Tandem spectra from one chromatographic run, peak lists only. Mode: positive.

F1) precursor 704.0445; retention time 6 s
mass/charge: 582.006; 602.036; 622.032; 644.009; 645.011
Intensity: 6; 6; 4; 100; 11

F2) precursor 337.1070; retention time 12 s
mass/charge: 84.959; 114.919; 140.917; 144.926; 158.927; 160.923; 162.918; 170.925; 186.921; 188.917; 194.947; 196.943; 198.939; 204.931; 206.928; 214.916; 215.919; 216.951; 218.908; 222.940; 224.938; 232.927; 234.959; 236.919; 236.959; 250.937; 310.887; 313.207
Intensity: 37; 12; 33; 14; 96; 40; 20; 18; 29; 93; 9; 9; 16; 15; 37; 100; 13; 11; 8; 7; 18; 81; 11; 15; 8; 39; 13; 14

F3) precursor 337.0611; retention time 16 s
mass/charge: 103.984; 132.002; 134.018; 138.051; 146.018; 160.034; 164.027; 175.045; 178.008; 182.043; 189.061; 190.007; 191.075; 203.040; 203.076; 204.023; 205.027; 217.057; 221.050; 221.087; 233.050; 235.067; 247.065; 261.046; 279.056; 280.060; 293.071; 337.061
Intensity: 7; 59; 4; 15; 44; 11; 4; 23; 32; 5; 8; 5; 4; 3; 35; 76; 4; 9; 10; 8; 26; 8; 8; 14; 74; 7; 5; 100

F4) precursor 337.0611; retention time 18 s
mass/charge: 132.002; 132.066; 138.052; 146.017; 160.031; 164.025; 175.046; 178.008; 182.041; 189.061; 190.006; 191.073; 203.038; 203.075; 204.023; 205.030; 213.045; 217.052; 221.049; 221.087; 231.055; 233.051; 235.066; 261.043; 279.054; 289.064; 317.055; 337.061
Intensity: 50; 5; 13; 30; 11; 5; 16; 19; 5; 9; 5; 5; 5; 41; 75; 4; 9; 9; 7; 9; 19; 24; 7; 16; 64; 13; 14; 100

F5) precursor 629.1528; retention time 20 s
mass/charge: 154.970; 160.058; 204.025; 226.052; 247.063; 280.967; 315.079; 331.041; 337.061; 338.064; 339.065; 349.051; 393.017; 537.010
Intensity: 4; 4; 3; 3; 2; 4; 15; 12; 100; 11; 4; 2; 4; 2

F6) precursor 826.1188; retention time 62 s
mass/charge: 188.070; 205.096; 249.060; 622.029; 623.029
Intensity: 27; 11; 8; 100; 14

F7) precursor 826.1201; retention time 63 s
mass/charge: 146.058; 159.090; 188.069; 189.072; 205.096; 249.061; 540.010; 622.028; 623.031
Intensity: 2; 2; 36; 8; 16; 4; 2; 100; 16

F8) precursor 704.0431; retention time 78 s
mass/charge: 175.031; 176.037; 602.018; 644.011; 645.010
Intensity: 12; 4; 11; 100; 17

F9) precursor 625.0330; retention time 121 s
mass/charge: 393.970; 455.987; 475.995; 477.988; 540.007; 558.017; 622.028; 623.032
Intensity: 2; 2; 3; 4; 10; 3; 100; 17

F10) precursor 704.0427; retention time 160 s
mass/charge: 602.033; 643.946; 644.010; 645.017; 685.981
Intensity: 4; 4; 100; 10; 4

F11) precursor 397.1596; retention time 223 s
mass/charge: 232.171; 309.193; 361.182; 397.160
Intensity: 4; 2; 10; 100

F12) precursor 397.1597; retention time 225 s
mass/charge: 361.182; 394.228; 397.159
Intensity: 10; 2; 100

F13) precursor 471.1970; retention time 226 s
mass/charge: 156.075; 183.097; 218.023; 254.103; 259.119; 285.129; 311.082; 353.087; 435.220; 436.222; 437.111; 468.250; 469.254; 471.195
Intensity: 2; 1; 1; 1; 1; 2; 1; 1; 11; 2; 1; 1; 1; 100

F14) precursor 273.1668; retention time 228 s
mass/charge: 84.958; 97.064; 210.948; 271.148; 273.166
Intensity: 11; 5; 8; 17; 100

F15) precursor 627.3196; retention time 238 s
mass/charge: 542.009; 569.322; 623.034; 624.034; 625.033; 627.322
Intensity: 4; 7; 3; 53; 16; 100

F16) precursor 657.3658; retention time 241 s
mass/charge: 654.342; 657.365
Intensity: 2; 100

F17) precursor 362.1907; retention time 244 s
mass/charge: 189.043; 218.152; 362.190
Intensity: 17; 19; 100

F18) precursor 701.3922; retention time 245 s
mass/charge: 644.007; 645.019; 701.393
Intensity: 11; 2; 100

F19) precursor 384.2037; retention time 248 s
mass/charge: 89.060; 295.188; 331.219; 381.703; 384.202
Intensity: 10; 5; 4; 4; 100

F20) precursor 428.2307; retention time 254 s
mass/charge: 89.058; 144.075; 178.116; 221.131; 233.073; 251.081; 425.224; 425.726; 428.229
Intensity: 3; 2; 2; 1; 2; 2; 4; 8; 100

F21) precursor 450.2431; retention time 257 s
mass/charge: 89.058; 133.087; 144.073; 233.074; 240.111; 241.159; 304.188; 341.230; 425.218; 434.249; 436.277; 447.231; 447.738; 450.243
Intensity: 2; 3; 1; 2; 1; 1; 2; 1; 1; 1; 1; 5; 3; 100

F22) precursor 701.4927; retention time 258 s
mass/charge: 135.006; 644.008; 701.495
Intensity: 3; 32; 100

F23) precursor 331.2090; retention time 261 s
mass/charge: 135.116; 187.084; 241.095; 255.111; 268.091; 329.192; 331.208
Intensity: 3; 6; 4; 4; 2; 13; 100

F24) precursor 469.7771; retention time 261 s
mass/charge: 89.056; 133.082; 290.175; 344.172; 467.250; 468.227
Intensity: 59; 54; 60; 100; 76; 68

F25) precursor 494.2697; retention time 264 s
mass/charge: 89.059; 133.084; 332.222; 350.233; 476.273; 491.161; 491.221; 491.264; 491.762; 492.159; 492.290; 494.270
Intensity: 3; 3; 7; 1; 1; 11; 1; 3; 3; 2; 5; 100

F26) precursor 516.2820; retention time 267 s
mass/charge: 333.068; 513.278; 513.782; 514.282; 516.283
Intensity: 2; 3; 3; 3; 100

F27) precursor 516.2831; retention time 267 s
mass/charge: 140.065; 188.065; 513.285; 514.294; 516.282
Intensity: 3; 2; 3; 3; 100

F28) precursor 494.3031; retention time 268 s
mass/charge: 299.133; 332.222; 333.219; 377.171; 478.195; 491.159; 492.161; 492.294
Intensity: 16; 100; 16; 16; 19; 54; 30; 64

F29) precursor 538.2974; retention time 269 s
mass/charge: 133.087; 177.107; 535.285; 535.793; 536.284; 538.295
Intensity: 1; 1; 5; 1; 1; 100

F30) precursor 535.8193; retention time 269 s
mass/charge: 89.060; 177.113; 534.265
Intensity: 100; 49; 56

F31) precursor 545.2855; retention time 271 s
mass/charge: 89.060; 102.065; 133.084; 221.137; 271.200; 331.228; 516.275; 517.283; 545.286
Intensity: 12; 5; 19; 9; 9; 14; 9; 5; 100

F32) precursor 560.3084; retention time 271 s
mass/charge: 144.077; 387.213; 557.296; 557.799; 558.304; 560.310
Intensity: 1; 2; 1; 1; 1; 100

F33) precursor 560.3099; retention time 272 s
mass/charge: 288.926; 560.307
Intensity: 5; 100

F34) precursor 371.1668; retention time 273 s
mass/charge: 120.976; 297.994; 313.947; 371.167
Intensity: 3; 3; 4; 100

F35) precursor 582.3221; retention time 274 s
mass/charge: 177.109; 580.308; 582.322
Intensity: 2; 2; 100

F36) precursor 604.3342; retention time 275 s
mass/charge: 80.946; 133.084; 144.076; 177.111; 299.141; 601.331; 601.872; 602.349; 604.335
Intensity: 1; 2; 2; 1; 1; 2; 1; 2; 100

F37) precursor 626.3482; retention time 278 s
mass/charge: 289.944; 415.972; 476.000; 478.994; 539.997; 541.008; 542.014; 559.023; 622.029; 623.031; 624.033; 626.347
Intensity: 2; 2; 2; 5; 3; 9; 3; 6; 5; 100; 29; 64

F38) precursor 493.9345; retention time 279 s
mass/charge: 123.115; 133.085; 346.238; 364.248; 492.295; 493.928
Intensity: 4; 4; 7; 5; 100; 10

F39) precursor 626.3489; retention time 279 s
mass/charge: 133.085; 415.973; 455.983; 456.991; 478.991; 540.009; 541.008; 542.005; 559.021; 622.026; 623.030; 624.034; 626.344
Intensity: 2; 2; 2; 2; 4; 2; 14; 3; 3; 3; 100; 33; 4

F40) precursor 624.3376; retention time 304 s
mass/charge: 393.970; 455.988; 475.993; 477.989; 540.006; 558.017; 622.029
Intensity: 2; 2; 2; 4; 10; 4; 100

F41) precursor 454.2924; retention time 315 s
mass/charge: 129.057; 142.937; 274.215; 288.232; 306.236; 452.300; 454.290
Intensity: 4; 5; 6; 21; 5; 36; 100

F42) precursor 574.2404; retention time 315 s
mass/charge: 142.940; 454.293; 455.299; 456.295; 458.268; 476.275; 477.276; 574.233
Intensity: 7; 100; 37; 5; 4; 17; 5; 8

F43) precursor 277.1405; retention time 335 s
mass/charge: 84.958; 171.035; 173.051; 183.034; 201.045; 202.047; 219.058; 277.139
Intensity: 4; 2; 14; 3; 100; 10; 36; 3

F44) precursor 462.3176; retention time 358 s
mass/charge: 141.018; 142.021; 149.059; 159.026; 163.071; 165.088; 179.101; 191.105; 192.111; 203.103; 205.121; 217.121; 219.137; 231.137; 236.156; 245.153; 251.177; 253.196; 269.190; 270.190; 271.203; 285.181; 287.200; 316.264; 317.272; 318.265; 459.238; 462.321
Intensity: 48; 5; 5; 6; 9; 11; 5; 100; 9; 7; 55; 40; 5; 32; 6; 16; 8; 15; 44; 15; 23; 6; 36; 46; 8; 5; 6; 33

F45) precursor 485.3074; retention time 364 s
mass/charge: 90.975; 482.279; 483.296; 485.310
Intensity: 7; 11; 25; 100

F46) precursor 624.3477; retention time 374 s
mass/charge: 255.211; 393.970; 413.977; 455.988; 475.994; 477.990; 540.008; 558.016; 622.029
Intensity: 6; 2; 2; 3; 3; 4; 12; 4; 100

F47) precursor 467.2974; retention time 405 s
mass/charge: 194.939; 465.277; 467.299
Intensity: 5; 28; 100

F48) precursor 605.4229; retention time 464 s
mass/charge: 331.220; 605.423
Intensity: 3; 100

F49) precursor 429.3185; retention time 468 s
mass/charge: 291.202; 311.297; 343.220; 429.319
Intensity: 3; 14; 4; 100

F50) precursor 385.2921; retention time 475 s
mass/charge: 297.290; 324.323; 325.330; 337.202; 373.231; 385.292
Intensity: 5; 13; 7; 5; 7; 100

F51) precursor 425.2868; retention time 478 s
mass/charge: 123.043; 311.295; 337.211; 339.215; 355.216; 357.234; 425.285
Intensity: 6; 8; 9; 7; 22; 6; 100

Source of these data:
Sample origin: Homo sapiens
Instrument: maXis
Study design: Untargeted metabolomics of human fecal and plasma samples, a subset of two larger datasets, matched between the two sample types.
Preparation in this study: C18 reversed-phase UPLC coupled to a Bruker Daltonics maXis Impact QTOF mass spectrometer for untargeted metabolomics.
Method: C18 RP-UPLC, Bruker maXis Impact
Data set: ONR Fecal match - ONR Plasma match
